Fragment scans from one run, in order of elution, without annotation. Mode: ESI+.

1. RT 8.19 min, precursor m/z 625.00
peak_mz=84.960 | ab=4
peak_mz=135.081 | ab=6
peak_mz=163.112 | ab=5
peak_mz=191.107 | ab=6
peak_mz=201.047 | ab=4
peak_mz=251.130 | ab=4
peak_mz=279.094 | ab=4
peak_mz=302.285 | ab=5
peak_mz=314.285 | ab=9
peak_mz=316.300 | ab=6
peak_mz=326.285 | ab=5
peak_mz=401.174 | ab=4
peak_mz=409.185 | ab=8
peak_mz=411.200 | ab=100
peak_mz=412.203 | ab=20
peak_mz=413.204 | ab=3
peak_mz=423.200 | ab=11
peak_mz=487.174 | ab=4

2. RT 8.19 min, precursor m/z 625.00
peak_mz=84.960 | ab=4
peak_mz=91.055 | ab=4
peak_mz=135.081 | ab=7
peak_mz=163.112 | ab=6
peak_mz=191.107 | ab=6
peak_mz=201.047 | ab=5
peak_mz=251.129 | ab=4
peak_mz=279.095 | ab=6
peak_mz=302.285 | ab=5
peak_mz=314.285 | ab=10
peak_mz=316.301 | ab=6
peak_mz=326.285 | ab=6
peak_mz=401.173 | ab=8
peak_mz=409.184 | ab=10
peak_mz=411.200 | ab=100
peak_mz=412.203 | ab=19
peak_mz=423.200 | ab=15
peak_mz=487.174 | ab=6

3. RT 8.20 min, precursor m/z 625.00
peak_mz=84.960 | ab=5
peak_mz=91.055 | ab=5
peak_mz=135.081 | ab=9
peak_mz=163.113 | ab=7
peak_mz=191.107 | ab=5
peak_mz=201.047 | ab=5
peak_mz=251.130 | ab=5
peak_mz=279.095 | ab=6
peak_mz=302.285 | ab=6
peak_mz=314.284 | ab=12
peak_mz=316.301 | ab=5
peak_mz=326.285 | ab=7
peak_mz=401.173 | ab=13
peak_mz=409.184 | ab=11
peak_mz=411.199 | ab=100
peak_mz=412.204 | ab=20
peak_mz=423.200 | ab=19
peak_mz=487.173 | ab=7

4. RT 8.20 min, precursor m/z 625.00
peak_mz=84.960 | ab=5
peak_mz=91.055 | ab=8
peak_mz=135.081 | ab=8
peak_mz=163.112 | ab=6
peak_mz=191.107 | ab=5
peak_mz=201.048 | ab=6
peak_mz=251.129 | ab=5
peak_mz=279.095 | ab=6
peak_mz=302.285 | ab=6
peak_mz=304.301 | ab=7
peak_mz=314.285 | ab=12
peak_mz=326.285 | ab=6
peak_mz=401.173 | ab=18
peak_mz=409.184 | ab=10
peak_mz=411.200 | ab=100
peak_mz=412.203 | ab=20
peak_mz=423.200 | ab=18
peak_mz=487.173 | ab=4

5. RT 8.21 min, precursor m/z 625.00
peak_mz=91.055 | ab=14
peak_mz=135.081 | ab=7
peak_mz=163.112 | ab=6
peak_mz=201.048 | ab=5
peak_mz=212.238 | ab=10
peak_mz=251.129 | ab=5
peak_mz=279.094 | ab=6
peak_mz=302.285 | ab=6
peak_mz=304.300 | ab=19
peak_mz=314.285 | ab=12
peak_mz=326.285 | ab=6
peak_mz=337.236 | ab=5
peak_mz=401.173 | ab=19
peak_mz=409.184 | ab=8
peak_mz=411.199 | ab=100
peak_mz=412.202 | ab=21
peak_mz=423.200 | ab=14
peak_mz=467.273 | ab=9

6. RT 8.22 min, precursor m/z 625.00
peak_mz=91.055 | ab=19
peak_mz=135.081 | ab=6
peak_mz=163.112 | ab=7
peak_mz=201.047 | ab=5
peak_mz=212.238 | ab=16
peak_mz=279.094 | ab=6
peak_mz=302.286 | ab=6
peak_mz=304.301 | ab=32
peak_mz=305.304 | ab=6
peak_mz=314.285 | ab=11
peak_mz=326.284 | ab=6
peak_mz=354.189 | ab=8
peak_mz=401.173 | ab=15
peak_mz=409.184 | ab=7
peak_mz=411.199 | ab=100
peak_mz=412.203 | ab=20
peak_mz=423.201 | ab=9
peak_mz=467.273 | ab=17

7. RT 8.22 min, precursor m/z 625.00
peak_mz=91.055 | ab=18
peak_mz=163.112 | ab=7
peak_mz=186.149 | ab=6
peak_mz=212.238 | ab=15
peak_mz=279.095 | ab=5
peak_mz=304.301 | ab=31
peak_mz=305.304 | ab=7
peak_mz=314.285 | ab=10
peak_mz=326.285 | ab=5
peak_mz=354.189 | ab=11
peak_mz=401.173 | ab=9
peak_mz=409.185 | ab=5
peak_mz=411.199 | ab=100
peak_mz=412.203 | ab=19
peak_mz=423.200 | ab=5
peak_mz=437.195 | ab=9
peak_mz=467.273 | ab=25
peak_mz=468.276 | ab=5

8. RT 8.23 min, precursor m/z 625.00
peak_mz=91.055 | ab=13
peak_mz=119.086 | ab=6
peak_mz=163.112 | ab=6
peak_mz=186.149 | ab=6
peak_mz=191.107 | ab=5
peak_mz=212.238 | ab=11
peak_mz=279.095 | ab=5
peak_mz=304.301 | ab=22
peak_mz=305.304 | ab=5
peak_mz=314.285 | ab=9
peak_mz=326.285 | ab=5
peak_mz=354.189 | ab=12
peak_mz=401.173 | ab=6
peak_mz=411.199 | ab=100
peak_mz=412.203 | ab=20
peak_mz=437.194 | ab=13
peak_mz=467.273 | ab=24
peak_mz=468.277 | ab=6

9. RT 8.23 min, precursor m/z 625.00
peak_mz=91.055 | ab=8
peak_mz=119.086 | ab=6
peak_mz=135.081 | ab=4
peak_mz=163.112 | ab=6
peak_mz=186.149 | ab=4
peak_mz=191.107 | ab=5
peak_mz=212.238 | ab=5
peak_mz=279.094 | ab=4
peak_mz=304.301 | ab=12
peak_mz=314.285 | ab=9
peak_mz=326.284 | ab=4
peak_mz=354.189 | ab=8
peak_mz=401.174 | ab=6
peak_mz=411.200 | ab=100
peak_mz=412.203 | ab=19
peak_mz=437.195 | ab=13
peak_mz=467.273 | ab=18
peak_mz=468.278 | ab=4

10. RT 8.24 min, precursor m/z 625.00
peak_mz=84.960 | ab=4
peak_mz=91.055 | ab=5
peak_mz=119.085 | ab=5
peak_mz=163.112 | ab=6
peak_mz=191.107 | ab=5
peak_mz=279.095 | ab=4
peak_mz=304.300 | ab=5
peak_mz=314.285 | ab=9
peak_mz=316.301 | ab=4
peak_mz=326.285 | ab=4
peak_mz=337.106 | ab=5
peak_mz=354.189 | ab=5
peak_mz=401.173 | ab=5
peak_mz=411.199 | ab=100
peak_mz=412.203 | ab=19
peak_mz=423.200 | ab=5
peak_mz=437.195 | ab=11
peak_mz=467.272 | ab=11

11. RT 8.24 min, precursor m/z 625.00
peak_mz=84.960 | ab=4
peak_mz=91.055 | ab=5
peak_mz=119.086 | ab=5
peak_mz=163.112 | ab=7
peak_mz=191.107 | ab=5
peak_mz=201.047 | ab=4
peak_mz=279.094 | ab=5
peak_mz=302.286 | ab=4
peak_mz=314.285 | ab=10
peak_mz=316.300 | ab=5
peak_mz=326.285 | ab=4
peak_mz=337.105 | ab=14
peak_mz=401.174 | ab=5
peak_mz=411.199 | ab=100
peak_mz=412.203 | ab=21
peak_mz=423.200 | ab=6
peak_mz=437.195 | ab=9
peak_mz=467.273 | ab=6

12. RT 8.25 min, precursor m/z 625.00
peak_mz=84.960 | ab=4
peak_mz=91.055 | ab=5
peak_mz=105.034 | ab=5
peak_mz=135.081 | ab=4
peak_mz=163.112 | ab=6
peak_mz=191.107 | ab=6
peak_mz=201.047 | ab=4
peak_mz=279.094 | ab=5
peak_mz=302.285 | ab=5
peak_mz=314.285 | ab=10
peak_mz=316.301 | ab=5
peak_mz=326.286 | ab=5
peak_mz=337.105 | ab=26
peak_mz=338.109 | ab=5
peak_mz=411.199 | ab=100
peak_mz=412.203 | ab=19
peak_mz=423.199 | ab=6
peak_mz=437.195 | ab=5

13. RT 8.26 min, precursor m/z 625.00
peak_mz=77.039 | ab=5
peak_mz=84.960 | ab=5
peak_mz=105.034 | ab=6
peak_mz=135.081 | ab=5
peak_mz=163.112 | ab=6
peak_mz=191.107 | ab=5
peak_mz=201.047 | ab=5
peak_mz=279.094 | ab=5
peak_mz=314.284 | ab=11
peak_mz=316.300 | ab=5
peak_mz=326.284 | ab=5
peak_mz=328.300 | ab=4
peak_mz=337.106 | ab=35
peak_mz=338.109 | ab=7
peak_mz=409.185 | ab=5
peak_mz=411.200 | ab=100
peak_mz=412.203 | ab=20
peak_mz=423.200 | ab=7

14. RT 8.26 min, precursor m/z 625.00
peak_mz=77.039 | ab=5
peak_mz=84.960 | ab=5
peak_mz=105.034 | ab=5
peak_mz=135.081 | ab=5
peak_mz=163.112 | ab=7
peak_mz=191.107 | ab=5
peak_mz=201.047 | ab=5
peak_mz=279.094 | ab=5
peak_mz=302.285 | ab=4
peak_mz=314.285 | ab=10
peak_mz=316.300 | ab=5
peak_mz=326.285 | ab=6
peak_mz=328.300 | ab=5
peak_mz=337.105 | ab=34
peak_mz=338.110 | ab=6
peak_mz=411.199 | ab=100
peak_mz=412.203 | ab=20
peak_mz=423.200 | ab=5

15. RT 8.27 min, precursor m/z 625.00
peak_mz=84.960 | ab=4
peak_mz=105.034 | ab=4
peak_mz=135.081 | ab=5
peak_mz=163.112 | ab=7
peak_mz=191.107 | ab=4
peak_mz=201.047 | ab=5
peak_mz=251.128 | ab=4
peak_mz=279.095 | ab=5
peak_mz=314.285 | ab=9
peak_mz=316.300 | ab=5
peak_mz=326.284 | ab=5
peak_mz=328.300 | ab=5
peak_mz=337.105 | ab=23
peak_mz=338.109 | ab=4
peak_mz=401.173 | ab=6
peak_mz=409.185 | ab=4
peak_mz=411.199 | ab=100
peak_mz=412.203 | ab=20

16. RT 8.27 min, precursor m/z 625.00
peak_mz=84.960 | ab=4
peak_mz=135.081 | ab=5
peak_mz=163.112 | ab=7
peak_mz=191.107 | ab=4
peak_mz=201.048 | ab=6
peak_mz=251.128 | ab=4
peak_mz=279.095 | ab=6
peak_mz=302.285 | ab=5
peak_mz=314.285 | ab=10
peak_mz=316.300 | ab=5
peak_mz=326.284 | ab=6
peak_mz=328.300 | ab=6
peak_mz=337.105 | ab=15
peak_mz=337.235 | ab=5
peak_mz=401.173 | ab=12
peak_mz=411.199 | ab=100
peak_mz=412.203 | ab=20
peak_mz=413.206 | ab=4

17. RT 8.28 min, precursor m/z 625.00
peak_mz=84.960 | ab=7
peak_mz=135.080 | ab=7
peak_mz=163.112 | ab=7
peak_mz=201.047 | ab=9
peak_mz=279.093 | ab=8
peak_mz=302.285 | ab=8
peak_mz=314.285 | ab=16
peak_mz=316.300 | ab=9
peak_mz=326.284 | ab=11
peak_mz=328.300 | ab=13
peak_mz=335.219 | ab=6
peak_mz=337.107 | ab=7
peak_mz=337.236 | ab=12
peak_mz=401.173 | ab=28
peak_mz=402.176 | ab=7
peak_mz=411.199 | ab=100
peak_mz=412.202 | ab=19
peak_mz=497.237 | ab=11

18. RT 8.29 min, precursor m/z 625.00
peak_mz=84.960 | ab=13
peak_mz=91.055 | ab=8
peak_mz=135.081 | ab=11
peak_mz=201.047 | ab=17
peak_mz=210.087 | ab=13
peak_mz=279.095 | ab=18
peak_mz=302.285 | ab=11
peak_mz=314.284 | ab=21
peak_mz=316.300 | ab=12
peak_mz=326.285 | ab=14
peak_mz=328.300 | ab=18
peak_mz=335.220 | ab=10
peak_mz=337.235 | ab=13
peak_mz=401.173 | ab=34
peak_mz=411.199 | ab=100
peak_mz=412.204 | ab=21
peak_mz=423.199 | ab=8
peak_mz=497.236 | ab=28

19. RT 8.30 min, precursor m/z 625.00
peak_mz=84.960 | ab=13
peak_mz=135.081 | ab=11
peak_mz=201.047 | ab=17
peak_mz=210.087 | ab=25
peak_mz=279.094 | ab=18
peak_mz=302.284 | ab=12
peak_mz=314.284 | ab=24
peak_mz=316.299 | ab=14
peak_mz=326.285 | ab=18
peak_mz=328.300 | ab=22
peak_mz=335.219 | ab=12
peak_mz=401.173 | ab=24
peak_mz=411.199 | ab=100
peak_mz=412.203 | ab=18
peak_mz=485.252 | ab=14
peak_mz=497.237 | ab=49
peak_mz=498.240 | ab=12
peak_mz=573.303 | ab=11

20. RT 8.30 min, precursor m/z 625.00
peak_mz=84.960 | ab=13
peak_mz=135.081 | ab=10
peak_mz=201.047 | ab=13
peak_mz=210.087 | ab=27
peak_mz=279.095 | ab=15
peak_mz=302.285 | ab=10
peak_mz=314.284 | ab=22
peak_mz=316.300 | ab=13
peak_mz=326.285 | ab=15
peak_mz=328.300 | ab=19
peak_mz=335.219 | ab=11
peak_mz=401.174 | ab=10
peak_mz=411.200 | ab=100
peak_mz=412.203 | ab=19
peak_mz=485.251 | ab=18
peak_mz=497.237 | ab=54
peak_mz=498.240 | ab=14
peak_mz=573.302 | ab=11

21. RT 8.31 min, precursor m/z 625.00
peak_mz=84.960 | ab=10
peak_mz=163.112 | ab=8
peak_mz=201.048 | ab=11
peak_mz=210.087 | ab=26
peak_mz=279.094 | ab=11
peak_mz=302.285 | ab=9
peak_mz=314.285 | ab=17
peak_mz=316.299 | ab=9
peak_mz=326.284 | ab=13
peak_mz=328.301 | ab=14
peak_mz=335.219 | ab=9
peak_mz=411.200 | ab=100
peak_mz=412.203 | ab=20
peak_mz=423.200 | ab=10
peak_mz=485.251 | ab=19
peak_mz=497.237 | ab=49
peak_mz=498.240 | ab=11
peak_mz=573.304 | ab=8

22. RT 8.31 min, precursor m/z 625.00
peak_mz=84.960 | ab=10
peak_mz=135.080 | ab=7
peak_mz=163.112 | ab=8
peak_mz=201.047 | ab=9
peak_mz=210.086 | ab=23
peak_mz=279.094 | ab=11
peak_mz=302.284 | ab=8
peak_mz=314.285 | ab=17
peak_mz=316.300 | ab=10
peak_mz=326.284 | ab=11
peak_mz=328.300 | ab=15
peak_mz=335.218 | ab=9
peak_mz=411.199 | ab=100
peak_mz=412.202 | ab=20
peak_mz=423.200 | ab=11
peak_mz=485.251 | ab=16
peak_mz=497.236 | ab=46
peak_mz=498.240 | ab=11

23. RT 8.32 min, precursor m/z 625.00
peak_mz=84.960 | ab=10
peak_mz=135.081 | ab=11
peak_mz=163.112 | ab=8
peak_mz=201.047 | ab=13
peak_mz=210.087 | ab=27
peak_mz=279.095 | ab=15
peak_mz=302.284 | ab=9
peak_mz=314.284 | ab=19
peak_mz=316.300 | ab=11
peak_mz=326.284 | ab=13
peak_mz=328.300 | ab=17
peak_mz=335.219 | ab=11
peak_mz=411.199 | ab=100
peak_mz=412.203 | ab=19
peak_mz=423.199 | ab=15
peak_mz=485.252 | ab=14
peak_mz=497.236 | ab=56
peak_mz=498.240 | ab=12

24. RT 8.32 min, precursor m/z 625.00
peak_mz=84.960 | ab=14
peak_mz=123.081 | ab=11
peak_mz=135.081 | ab=16
peak_mz=201.048 | ab=17
peak_mz=210.087 | ab=33
peak_mz=279.095 | ab=17
peak_mz=281.082 | ab=23
peak_mz=314.285 | ab=25
peak_mz=316.300 | ab=17
peak_mz=326.285 | ab=17
peak_mz=328.300 | ab=21
peak_mz=411.200 | ab=100
peak_mz=412.203 | ab=19
peak_mz=419.149 | ab=30
peak_mz=423.200 | ab=19
peak_mz=497.236 | ab=68
peak_mz=498.240 | ab=15
peak_mz=553.183 | ab=33

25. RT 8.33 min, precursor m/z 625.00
peak_mz=135.081 | ab=32
peak_mz=201.047 | ab=25
peak_mz=210.087 | ab=48
peak_mz=279.094 | ab=26
peak_mz=281.082 | ab=62
peak_mz=314.284 | ab=35
peak_mz=316.300 | ab=24
peak_mz=326.285 | ab=23
peak_mz=328.300 | ab=31
peak_mz=375.124 | ab=21
peak_mz=411.199 | ab=100
peak_mz=419.149 | ab=84
peak_mz=420.154 | ab=22
peak_mz=423.200 | ab=21
peak_mz=497.237 | ab=98
peak_mz=498.240 | ab=22
peak_mz=553.184 | ab=97
peak_mz=554.186 | ab=29

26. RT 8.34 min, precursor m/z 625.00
peak_mz=135.081 | ab=30
peak_mz=201.047 | ab=20
peak_mz=210.087 | ab=36
peak_mz=279.094 | ab=20
peak_mz=281.082 | ab=64
peak_mz=314.285 | ab=27
peak_mz=316.300 | ab=21
peak_mz=328.300 | ab=26
peak_mz=375.125 | ab=22
peak_mz=411.199 | ab=58
peak_mz=419.150 | ab=89
peak_mz=420.153 | ab=22
peak_mz=497.237 | ab=81
peak_mz=498.241 | ab=20
peak_mz=553.182 | ab=100
peak_mz=554.186 | ab=31
peak_mz=569.151 | ab=21
peak_mz=575.165 | ab=21

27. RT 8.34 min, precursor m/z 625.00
peak_mz=135.081 | ab=30
peak_mz=201.047 | ab=21
peak_mz=210.087 | ab=49
peak_mz=279.094 | ab=23
peak_mz=281.082 | ab=60
peak_mz=314.284 | ab=29
peak_mz=316.301 | ab=20
peak_mz=328.300 | ab=27
peak_mz=375.124 | ab=21
peak_mz=411.200 | ab=44
peak_mz=419.149 | ab=84
peak_mz=420.153 | ab=20
peak_mz=497.237 | ab=100
peak_mz=498.240 | ab=22
peak_mz=553.182 | ab=91
peak_mz=554.186 | ab=28
peak_mz=569.151 | ab=20
peak_mz=617.329 | ab=25

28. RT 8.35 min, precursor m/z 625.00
peak_mz=135.081 | ab=17
peak_mz=201.048 | ab=17
peak_mz=210.087 | ab=47
peak_mz=279.095 | ab=16
peak_mz=281.082 | ab=27
peak_mz=290.285 | ab=14
peak_mz=314.285 | ab=20
peak_mz=316.300 | ab=14
peak_mz=326.286 | ab=15
peak_mz=328.300 | ab=24
peak_mz=351.180 | ab=14
peak_mz=411.200 | ab=27
peak_mz=419.149 | ab=38
peak_mz=497.236 | ab=100
peak_mz=498.240 | ab=22
peak_mz=529.275 | ab=17
peak_mz=553.183 | ab=41
peak_mz=617.330 | ab=19

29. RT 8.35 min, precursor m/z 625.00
peak_mz=110.034 | ab=12
peak_mz=135.081 | ab=10
peak_mz=201.046 | ab=10
peak_mz=210.086 | ab=49
peak_mz=279.094 | ab=13
peak_mz=309.132 | ab=10
peak_mz=311.147 | ab=10
peak_mz=314.284 | ab=16
peak_mz=316.300 | ab=10
peak_mz=326.284 | ab=11
peak_mz=328.300 | ab=16
peak_mz=351.181 | ab=12
peak_mz=411.199 | ab=20
peak_mz=419.150 | ab=14
peak_mz=497.236 | ab=100
peak_mz=498.239 | ab=24
peak_mz=529.276 | ab=23
peak_mz=553.183 | ab=13

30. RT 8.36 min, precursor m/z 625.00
peak_mz=84.960 | ab=9
peak_mz=110.034 | ab=11
peak_mz=123.043 | ab=8
peak_mz=135.082 | ab=8
peak_mz=201.047 | ab=10
peak_mz=210.087 | ab=47
peak_mz=265.109 | ab=7
peak_mz=279.095 | ab=10
peak_mz=309.133 | ab=9
peak_mz=311.148 | ab=10
peak_mz=314.285 | ab=12
peak_mz=326.285 | ab=9
peak_mz=328.300 | ab=12
peak_mz=351.182 | ab=13
peak_mz=411.200 | ab=15
peak_mz=497.236 | ab=100
peak_mz=498.240 | ab=24
peak_mz=529.277 | ab=23

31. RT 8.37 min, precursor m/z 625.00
peak_mz=84.960 | ab=8
peak_mz=110.034 | ab=12
peak_mz=123.042 | ab=9
peak_mz=201.047 | ab=9
peak_mz=210.087 | ab=47
peak_mz=279.095 | ab=10
peak_mz=300.287 | ab=11
peak_mz=311.148 | ab=9
peak_mz=314.284 | ab=13
peak_mz=326.285 | ab=8
peak_mz=327.168 | ab=12
peak_mz=328.301 | ab=12
peak_mz=351.181 | ab=13
peak_mz=411.199 | ab=15
peak_mz=423.199 | ab=9
peak_mz=497.236 | ab=100
peak_mz=498.240 | ab=24
peak_mz=529.276 | ab=23

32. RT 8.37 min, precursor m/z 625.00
peak_mz=84.960 | ab=8
peak_mz=110.034 | ab=10
peak_mz=201.047 | ab=9
peak_mz=210.086 | ab=42
peak_mz=279.094 | ab=11
peak_mz=300.288 | ab=13
peak_mz=309.132 | ab=8
peak_mz=314.285 | ab=14
peak_mz=316.300 | ab=10
peak_mz=326.285 | ab=9
peak_mz=327.167 | ab=19
peak_mz=328.300 | ab=12
peak_mz=351.182 | ab=12
peak_mz=411.200 | ab=15
peak_mz=423.200 | ab=12
peak_mz=497.236 | ab=100
peak_mz=498.240 | ab=23
peak_mz=529.276 | ab=18

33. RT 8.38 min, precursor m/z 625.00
peak_mz=84.960 | ab=31
peak_mz=91.055 | ab=12
peak_mz=110.034 | ab=12
peak_mz=201.048 | ab=13
peak_mz=210.087 | ab=39
peak_mz=228.233 | ab=12
peak_mz=279.095 | ab=16
peak_mz=300.288 | ab=16
peak_mz=314.285 | ab=16
peak_mz=316.300 | ab=12
peak_mz=327.169 | ab=32
peak_mz=328.302 | ab=15
peak_mz=351.183 | ab=12
peak_mz=411.199 | ab=16
peak_mz=412.322 | ab=18
peak_mz=423.202 | ab=16
peak_mz=497.237 | ab=100
peak_mz=498.240 | ab=21

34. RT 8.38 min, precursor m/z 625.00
peak_mz=84.960 | ab=17
peak_mz=201.047 | ab=18
peak_mz=210.086 | ab=31
peak_mz=228.233 | ab=16
peak_mz=279.094 | ab=21
peak_mz=300.288 | ab=16
peak_mz=314.284 | ab=23
peak_mz=316.299 | ab=16
peak_mz=326.285 | ab=17
peak_mz=327.167 | ab=40
peak_mz=328.299 | ab=21
peak_mz=351.182 | ab=15
peak_mz=411.199 | ab=19
peak_mz=412.321 | ab=54
peak_mz=413.326 | ab=16
peak_mz=423.200 | ab=21
peak_mz=497.236 | ab=100
peak_mz=498.239 | ab=21

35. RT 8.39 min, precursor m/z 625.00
peak_mz=84.960 | ab=17
peak_mz=135.081 | ab=17
peak_mz=201.047 | ab=22
peak_mz=210.087 | ab=21
peak_mz=279.094 | ab=23
peak_mz=314.285 | ab=26
peak_mz=316.300 | ab=21
peak_mz=320.258 | ab=17
peak_mz=326.285 | ab=18
peak_mz=327.168 | ab=33
peak_mz=328.300 | ab=24
peak_mz=335.219 | ab=19
peak_mz=411.200 | ab=23
peak_mz=412.321 | ab=100
peak_mz=413.325 | ab=28
peak_mz=423.199 | ab=22
peak_mz=429.189 | ab=60
peak_mz=497.236 | ab=79

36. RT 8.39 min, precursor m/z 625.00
peak_mz=173.059 | ab=10
peak_mz=201.047 | ab=10
peak_mz=207.066 | ab=11
peak_mz=210.087 | ab=10
peak_mz=265.108 | ab=13
peak_mz=279.093 | ab=12
peak_mz=314.284 | ab=13
peak_mz=316.300 | ab=10
peak_mz=327.167 | ab=10
peak_mz=328.300 | ab=15
peak_mz=411.200 | ab=13
peak_mz=412.320 | ab=55
peak_mz=413.325 | ab=16
peak_mz=423.199 | ab=10
peak_mz=429.188 | ab=100
peak_mz=430.193 | ab=24
peak_mz=497.236 | ab=37
peak_mz=573.301 | ab=11

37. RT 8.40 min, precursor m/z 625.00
peak_mz=105.034 | ab=5
peak_mz=135.081 | ab=5
peak_mz=173.059 | ab=11
peak_mz=201.047 | ab=5
peak_mz=207.066 | ab=7
peak_mz=210.086 | ab=5
peak_mz=265.108 | ab=6
peak_mz=279.093 | ab=5
peak_mz=314.285 | ab=6
peak_mz=316.299 | ab=5
peak_mz=328.300 | ab=6
peak_mz=411.199 | ab=5
peak_mz=412.321 | ab=17
peak_mz=413.324 | ab=5
peak_mz=429.189 | ab=100
peak_mz=430.192 | ab=23
peak_mz=497.236 | ab=16
peak_mz=573.303 | ab=10

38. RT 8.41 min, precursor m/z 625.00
peak_mz=105.034 | ab=5
peak_mz=135.081 | ab=4
peak_mz=149.023 | ab=4
peak_mz=173.060 | ab=12
peak_mz=207.066 | ab=5
peak_mz=210.087 | ab=4
peak_mz=265.108 | ab=4
peak_mz=314.284 | ab=3
peak_mz=328.301 | ab=4
peak_mz=381.261 | ab=3
peak_mz=412.320 | ab=5
peak_mz=429.188 | ab=100
peak_mz=429.398 | ab=3
peak_mz=430.192 | ab=23
peak_mz=431.194 | ab=4
peak_mz=497.235 | ab=10
peak_mz=573.303 | ab=9
peak_mz=619.181 | ab=4

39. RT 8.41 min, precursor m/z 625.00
peak_mz=105.034 | ab=5
peak_mz=135.081 | ab=4
peak_mz=149.024 | ab=4
peak_mz=173.060 | ab=13
peak_mz=207.065 | ab=6
peak_mz=210.086 | ab=4
peak_mz=265.109 | ab=4
peak_mz=279.094 | ab=2
peak_mz=316.300 | ab=2
peak_mz=328.300 | ab=3
peak_mz=429.189 | ab=100
peak_mz=429.398 | ab=4
peak_mz=430.192 | ab=24
peak_mz=431.195 | ab=4
peak_mz=497.236 | ab=10
peak_mz=573.303 | ab=8
peak_mz=574.307 | ab=3
peak_mz=619.182 | ab=4

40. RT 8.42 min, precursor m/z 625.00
peak_mz=105.034 | ab=5
peak_mz=135.081 | ab=4
peak_mz=149.024 | ab=4
peak_mz=173.060 | ab=12
peak_mz=207.065 | ab=6
peak_mz=210.087 | ab=5
peak_mz=265.110 | ab=4
peak_mz=314.285 | ab=2
peak_mz=328.300 | ab=3
peak_mz=343.152 | ab=2
peak_mz=429.189 | ab=100
peak_mz=429.398 | ab=4
peak_mz=430.192 | ab=24
peak_mz=431.195 | ab=4
peak_mz=497.236 | ab=12
peak_mz=498.239 | ab=3
peak_mz=573.304 | ab=7
peak_mz=619.181 | ab=5

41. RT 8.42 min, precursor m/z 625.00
peak_mz=105.034 | ab=5
peak_mz=135.081 | ab=4
peak_mz=149.024 | ab=5
peak_mz=173.060 | ab=12
peak_mz=207.066 | ab=7
peak_mz=210.087 | ab=8
peak_mz=265.108 | ab=5
peak_mz=279.094 | ab=3
peak_mz=328.300 | ab=4
peak_mz=351.181 | ab=3
peak_mz=429.189 | ab=100
peak_mz=429.398 | ab=3
peak_mz=430.192 | ab=22
peak_mz=431.195 | ab=3
peak_mz=497.236 | ab=19
peak_mz=498.241 | ab=5
peak_mz=573.303 | ab=5
peak_mz=619.182 | ab=5

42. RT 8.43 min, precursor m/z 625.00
peak_mz=105.034 | ab=5
peak_mz=110.034 | ab=5
peak_mz=135.081 | ab=5
peak_mz=149.024 | ab=6
peak_mz=173.060 | ab=12
peak_mz=207.066 | ab=10
peak_mz=210.087 | ab=19
peak_mz=265.108 | ab=7
peak_mz=319.155 | ab=4
peak_mz=328.300 | ab=6
peak_mz=351.182 | ab=6
peak_mz=429.189 | ab=100
peak_mz=430.192 | ab=23
peak_mz=431.195 | ab=4
peak_mz=497.236 | ab=39
peak_mz=498.239 | ab=9
peak_mz=573.304 | ab=5
peak_mz=619.182 | ab=7

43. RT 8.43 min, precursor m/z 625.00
peak_mz=110.034 | ab=10
peak_mz=123.042 | ab=7
peak_mz=149.024 | ab=9
peak_mz=173.060 | ab=11
peak_mz=207.066 | ab=14
peak_mz=210.087 | ab=40
peak_mz=265.108 | ab=9
peak_mz=279.094 | ab=7
peak_mz=309.132 | ab=8
peak_mz=311.147 | ab=8
peak_mz=319.155 | ab=8
peak_mz=328.300 | ab=10
peak_mz=351.180 | ab=12
peak_mz=429.189 | ab=100
peak_mz=430.193 | ab=21
peak_mz=497.236 | ab=80
peak_mz=498.240 | ab=19
peak_mz=619.182 | ab=11

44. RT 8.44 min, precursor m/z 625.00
peak_mz=110.035 | ab=14
peak_mz=149.024 | ab=10
peak_mz=173.060 | ab=11
peak_mz=207.066 | ab=14
peak_mz=210.087 | ab=52
peak_mz=265.108 | ab=9
peak_mz=309.133 | ab=9
peak_mz=311.147 | ab=10
peak_mz=319.155 | ab=12
peak_mz=328.300 | ab=12
peak_mz=351.181 | ab=16
peak_mz=429.189 | ab=95
peak_mz=430.193 | ab=23
peak_mz=497.236 | ab=100
peak_mz=498.240 | ab=24
peak_mz=617.330 | ab=15
peak_mz=619.183 | ab=11
peak_mz=621.419 | ab=10

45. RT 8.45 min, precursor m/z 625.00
peak_mz=105.034 | ab=6
peak_mz=110.034 | ab=8
peak_mz=173.060 | ab=12
peak_mz=207.066 | ab=9
peak_mz=210.087 | ab=33
peak_mz=291.162 | ab=7
peak_mz=319.155 | ab=7
peak_mz=328.300 | ab=8
peak_mz=351.181 | ab=11
peak_mz=423.199 | ab=7
peak_mz=429.189 | ab=100
peak_mz=430.192 | ab=24
peak_mz=497.236 | ab=63
peak_mz=498.239 | ab=14
peak_mz=617.330 | ab=20
peak_mz=618.333 | ab=7
peak_mz=619.181 | ab=7
peak_mz=621.418 | ab=9

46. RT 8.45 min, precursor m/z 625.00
peak_mz=105.034 | ab=7
peak_mz=110.034 | ab=4
peak_mz=135.081 | ab=5
peak_mz=173.060 | ab=13
peak_mz=207.066 | ab=6
peak_mz=210.087 | ab=15
peak_mz=265.110 | ab=4
peak_mz=328.300 | ab=4
peak_mz=351.180 | ab=5
peak_mz=423.199 | ab=10
peak_mz=429.188 | ab=100
peak_mz=430.192 | ab=24
peak_mz=497.236 | ab=29
peak_mz=498.240 | ab=7
peak_mz=617.330 | ab=17
peak_mz=618.333 | ab=5
peak_mz=619.181 | ab=4
peak_mz=621.418 | ab=7

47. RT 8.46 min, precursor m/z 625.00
peak_mz=105.034 | ab=7
peak_mz=135.081 | ab=4
peak_mz=173.060 | ab=12
peak_mz=207.066 | ab=4
peak_mz=210.087 | ab=7
peak_mz=328.301 | ab=3
peak_mz=347.219 | ab=3
peak_mz=423.199 | ab=21
peak_mz=424.203 | ab=5
peak_mz=429.189 | ab=100
peak_mz=429.398 | ab=4
peak_mz=430.192 | ab=23
peak_mz=431.195 | ab=4
peak_mz=497.236 | ab=15
peak_mz=498.240 | ab=3
peak_mz=617.330 | ab=13
peak_mz=618.334 | ab=4
peak_mz=621.418 | ab=6

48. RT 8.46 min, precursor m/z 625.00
peak_mz=105.034 | ab=7
peak_mz=135.081 | ab=4
peak_mz=173.060 | ab=13
peak_mz=203.106 | ab=4
peak_mz=207.067 | ab=3
peak_mz=210.087 | ab=5
peak_mz=328.300 | ab=3
peak_mz=423.199 | ab=50
peak_mz=424.203 | ab=11
peak_mz=429.189 | ab=100
peak_mz=429.398 | ab=4
peak_mz=430.192 | ab=23
peak_mz=431.195 | ab=3
peak_mz=497.237 | ab=10
peak_mz=515.263 | ab=3
peak_mz=617.330 | ab=10
peak_mz=618.333 | ab=3
peak_mz=621.418 | ab=7

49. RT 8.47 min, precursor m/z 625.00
peak_mz=105.034 | ab=6
peak_mz=135.081 | ab=4
peak_mz=173.060 | ab=11
peak_mz=175.112 | ab=4
peak_mz=203.107 | ab=8
peak_mz=210.087 | ab=6
peak_mz=277.144 | ab=3
peak_mz=328.300 | ab=3
peak_mz=423.199 | ab=100
peak_mz=423.407 | ab=4
peak_mz=424.203 | ab=22
peak_mz=425.208 | ab=5
peak_mz=429.189 | ab=82
peak_mz=430.192 | ab=18
peak_mz=497.237 | ab=8
peak_mz=515.262 | ab=4
peak_mz=617.328 | ab=6
peak_mz=621.418 | ab=9

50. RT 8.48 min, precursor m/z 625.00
peak_mz=105.034 | ab=2
peak_mz=173.060 | ab=4
peak_mz=175.112 | ab=4
peak_mz=203.107 | ab=9
peak_mz=210.087 | ab=5
peak_mz=263.129 | ab=3
peak_mz=276.103 | ab=3
peak_mz=277.143 | ab=3
peak_mz=423.199 | ab=100
peak_mz=423.407 | ab=4
peak_mz=424.203 | ab=24
peak_mz=425.207 | ab=5
peak_mz=429.188 | ab=34
peak_mz=430.193 | ab=7
peak_mz=497.236 | ab=5
peak_mz=515.264 | ab=3
peak_mz=621.418 | ab=7
peak_mz=622.422 | ab=2

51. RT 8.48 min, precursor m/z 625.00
peak_mz=110.034 | ab=2
peak_mz=147.117 | ab=2
peak_mz=175.112 | ab=5
peak_mz=203.107 | ab=10
peak_mz=210.087 | ab=5
peak_mz=235.134 | ab=2
peak_mz=263.128 | ab=3
peak_mz=276.103 | ab=4
peak_mz=277.144 | ab=3
peak_mz=328.300 | ab=2
peak_mz=423.199 | ab=100
peak_mz=424.203 | ab=19
peak_mz=425.207 | ab=5
peak_mz=429.189 | ab=16
peak_mz=430.193 | ab=3
peak_mz=497.237 | ab=4
peak_mz=621.419 | ab=8
peak_mz=622.421 | ab=2

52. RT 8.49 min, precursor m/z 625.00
peak_mz=147.117 | ab=2
peak_mz=175.112 | ab=5
peak_mz=203.107 | ab=11
peak_mz=210.087 | ab=5
peak_mz=235.133 | ab=2
peak_mz=263.129 | ab=3
peak_mz=276.103 | ab=6
peak_mz=277.144 | ab=4
peak_mz=305.110 | ab=3
peak_mz=311.128 | ab=4
peak_mz=423.200 | ab=100
peak_mz=423.407 | ab=4
peak_mz=424.203 | ab=24
peak_mz=425.209 | ab=6
peak_mz=429.189 | ab=10
peak_mz=497.236 | ab=4
peak_mz=621.419 | ab=9
peak_mz=622.422 | ab=2

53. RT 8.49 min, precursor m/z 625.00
peak_mz=147.117 | ab=3
peak_mz=175.112 | ab=6
peak_mz=203.107 | ab=13
peak_mz=210.087 | ab=4
peak_mz=263.129 | ab=4
peak_mz=276.103 | ab=10
peak_mz=277.144 | ab=4
peak_mz=305.110 | ab=7
peak_mz=311.127 | ab=9
peak_mz=423.199 | ab=100
peak_mz=423.408 | ab=4
peak_mz=424.203 | ab=22
peak_mz=425.210 | ab=7
peak_mz=429.189 | ab=14
peak_mz=497.236 | ab=3
peak_mz=599.265 | ab=5
peak_mz=621.419 | ab=12
peak_mz=622.422 | ab=4

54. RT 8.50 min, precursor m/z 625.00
peak_mz=175.112 | ab=8
peak_mz=201.046 | ab=6
peak_mz=203.107 | ab=16
peak_mz=276.102 | ab=12
peak_mz=277.143 | ab=5
peak_mz=279.094 | ab=6
peak_mz=305.110 | ab=13
peak_mz=311.127 | ab=17
peak_mz=328.300 | ab=5
peak_mz=423.199 | ab=100
peak_mz=424.202 | ab=21
peak_mz=425.210 | ab=8
peak_mz=429.188 | ab=31
peak_mz=430.192 | ab=7
peak_mz=553.183 | ab=4
peak_mz=599.263 | ab=9
peak_mz=621.418 | ab=19
peak_mz=622.422 | ab=6

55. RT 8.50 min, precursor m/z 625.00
peak_mz=135.081 | ab=6
peak_mz=175.112 | ab=10
peak_mz=201.047 | ab=7
peak_mz=203.107 | ab=18
peak_mz=276.102 | ab=10
peak_mz=279.094 | ab=8
peak_mz=305.109 | ab=16
peak_mz=311.127 | ab=21
peak_mz=328.300 | ab=6
peak_mz=423.199 | ab=100
peak_mz=424.202 | ab=21
peak_mz=425.211 | ab=9
peak_mz=429.188 | ab=53
peak_mz=430.192 | ab=12
peak_mz=553.184 | ab=7
peak_mz=599.264 | ab=11
peak_mz=621.418 | ab=23
peak_mz=622.421 | ab=8

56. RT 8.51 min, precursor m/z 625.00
peak_mz=147.117 | ab=5
peak_mz=175.112 | ab=10
peak_mz=201.047 | ab=5
peak_mz=203.107 | ab=18
peak_mz=263.129 | ab=5
peak_mz=277.144 | ab=5
peak_mz=279.094 | ab=5
peak_mz=305.110 | ab=11
peak_mz=311.127 | ab=14
peak_mz=423.199 | ab=100
peak_mz=424.202 | ab=21
peak_mz=425.210 | ab=8
peak_mz=429.188 | ab=46
peak_mz=430.192 | ab=10
peak_mz=553.184 | ab=5
peak_mz=599.264 | ab=8
peak_mz=621.419 | ab=18
peak_mz=622.422 | ab=6

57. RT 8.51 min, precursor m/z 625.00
peak_mz=147.117 | ab=4
peak_mz=175.112 | ab=10
peak_mz=203.107 | ab=18
peak_mz=210.087 | ab=5
peak_mz=263.129 | ab=5
peak_mz=277.144 | ab=5
peak_mz=279.094 | ab=4
peak_mz=305.110 | ab=8
peak_mz=311.127 | ab=10
peak_mz=423.199 | ab=100
peak_mz=423.407 | ab=4
peak_mz=424.203 | ab=23
peak_mz=425.210 | ab=8
peak_mz=429.189 | ab=29
peak_mz=430.194 | ab=6
peak_mz=599.264 | ab=5
peak_mz=621.418 | ab=14
peak_mz=622.422 | ab=4

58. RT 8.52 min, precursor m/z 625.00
peak_mz=119.086 | ab=3
peak_mz=147.117 | ab=4
peak_mz=175.112 | ab=10
peak_mz=203.107 | ab=17
peak_mz=210.087 | ab=5
peak_mz=263.129 | ab=5
peak_mz=277.144 | ab=4
peak_mz=305.110 | ab=6
peak_mz=311.127 | ab=7
peak_mz=423.199 | ab=100
peak_mz=423.407 | ab=4
peak_mz=424.203 | ab=24
peak_mz=425.210 | ab=8
peak_mz=429.188 | ab=17
peak_mz=430.194 | ab=4
peak_mz=599.264 | ab=4
peak_mz=621.418 | ab=11
peak_mz=622.421 | ab=3

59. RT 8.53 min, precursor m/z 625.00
peak_mz=110.034 | ab=3
peak_mz=119.086 | ab=3
peak_mz=147.117 | ab=4
peak_mz=175.112 | ab=8
peak_mz=203.107 | ab=16
peak_mz=210.087 | ab=6
peak_mz=263.128 | ab=4
peak_mz=277.144 | ab=4
peak_mz=305.110 | ab=5
peak_mz=311.127 | ab=7
peak_mz=423.199 | ab=100
peak_mz=423.407 | ab=4
peak_mz=424.202 | ab=25
peak_mz=425.210 | ab=9
peak_mz=429.189 | ab=10
peak_mz=599.264 | ab=3
peak_mz=621.418 | ab=11
peak_mz=622.421 | ab=3

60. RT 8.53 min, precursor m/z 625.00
peak_mz=119.086 | ab=3
peak_mz=147.117 | ab=3
peak_mz=175.112 | ab=8
peak_mz=203.107 | ab=14
peak_mz=210.087 | ab=5
peak_mz=263.129 | ab=4
peak_mz=277.144 | ab=4
peak_mz=305.110 | ab=5
peak_mz=311.127 | ab=6
peak_mz=423.200 | ab=100
peak_mz=423.407 | ab=4
peak_mz=424.202 | ab=24
peak_mz=425.211 | ab=10
peak_mz=429.189 | ab=6
peak_mz=547.345 | ab=3
peak_mz=599.265 | ab=3
peak_mz=621.418 | ab=11
peak_mz=622.422 | ab=3

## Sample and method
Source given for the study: cover crops
Sample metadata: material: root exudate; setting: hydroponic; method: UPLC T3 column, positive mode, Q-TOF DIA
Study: CoverCrop RootExudates LCMS/MS DIA
Keywords: cover crops, root exudates
